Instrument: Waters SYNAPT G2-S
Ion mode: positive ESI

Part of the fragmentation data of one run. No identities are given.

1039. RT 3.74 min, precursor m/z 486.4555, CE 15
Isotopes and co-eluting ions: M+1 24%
20-100%: m/z 240.2444,394.4019,486.4568
5-20%: m/z 212.2096,213.2179,216.0751,394.3934,395.4054
0-5%: m/z 91.0462,242.2550,249.0100,366.4062,416.3483,437.9640

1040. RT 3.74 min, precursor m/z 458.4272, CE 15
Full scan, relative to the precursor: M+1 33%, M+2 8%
20-100%: m/z 366.3755,367.3771,458.4279
5-20%: m/z 212.2176
0-5%: m/z 112.8860,147.1058,158.2054,188.9449,213.2148,247.0777,288.2413,340.2129,367.3889,403.7181

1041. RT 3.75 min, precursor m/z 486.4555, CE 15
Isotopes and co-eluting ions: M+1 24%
20-100%: m/z 394.4041,486.4569
5-20%: m/z 240.2460,395.1738,395.4057
0-5%: m/z 91.0464,112.8889,212.2164,213.2186,241.2562,261.0316,378.8737,442.2379,463.7242

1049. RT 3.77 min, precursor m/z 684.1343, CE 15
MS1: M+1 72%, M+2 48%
20-100%: m/z 73.0405,207.0135,221.0628,266.9734,281.0243,340.9828,341.9828,355.0363,429.0454,430.0459,684.1347
5-20%: m/z 222.0675,324.9521,342.9795

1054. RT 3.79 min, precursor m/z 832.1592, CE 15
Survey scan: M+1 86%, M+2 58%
20-100%: m/z 147.0522,221.0634,266.9756,281.0244,282.0217,326.9335,340.9880,355.0292,355.0367,356.0346,357.0392,429.0436,832.1590
5-20%: m/z 414.9910

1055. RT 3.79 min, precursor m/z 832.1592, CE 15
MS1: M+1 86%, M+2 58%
20-100%: m/z 207.0111,221.0634,266.9725,281.0239,282.0256,340.9829,355.0351,356.0358,832.1572
5-20%: m/z 147.0495,283.0204,357.0305,414.9997,415.9954

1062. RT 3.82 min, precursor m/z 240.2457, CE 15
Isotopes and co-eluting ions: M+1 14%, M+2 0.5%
20-100%: m/z 55.9051,58.0589,73.9814,74.9228,98.9642,106.9919,108.0633,129.0589,130.9669,158.9612,159.9617,167.8352,181.0718,240.2445

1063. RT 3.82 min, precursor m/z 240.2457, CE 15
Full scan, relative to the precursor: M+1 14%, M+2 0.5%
20-100%: m/z 142.0513,223.1953,240.2447
5-20%: m/z 60.0158,85.0934,103.8774,107.0761,116.0473,135.0679,166.1076,213.0127,225.0570,225.0913,231.7936

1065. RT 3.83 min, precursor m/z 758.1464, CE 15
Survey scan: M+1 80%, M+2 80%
20-100%: m/z 221.0635,281.0233,340.9838,429.0463,758.1512
5-20%: m/z 147.0525,207.0109,282.0251,341.9864,342.9860,355.0335,414.9940,503.0564,505.0613

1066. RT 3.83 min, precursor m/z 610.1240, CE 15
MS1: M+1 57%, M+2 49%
20-100%: m/z 147.0491,221.0664,266.9737,281.0233,355.0293,355.0351,356.0348,610.1284
5-20%: m/z 73.0395,207.0104,326.9362,357.0262,357.0354,400.9429

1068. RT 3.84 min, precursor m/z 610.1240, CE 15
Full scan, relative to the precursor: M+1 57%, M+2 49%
20-100%: m/z 147.0504,221.0624,266.9714,281.0230,355.0355,356.0357,400.9447
5-20%: m/z 73.0406,222.0635,223.0638,267.9733,283.0201,357.0291,610.1211

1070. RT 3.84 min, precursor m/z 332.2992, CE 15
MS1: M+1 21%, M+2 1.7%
20-100%: m/z 91.0454,240.2456,332.2987
5-20%: m/z 241.2482
0-5%: m/z 92.0494
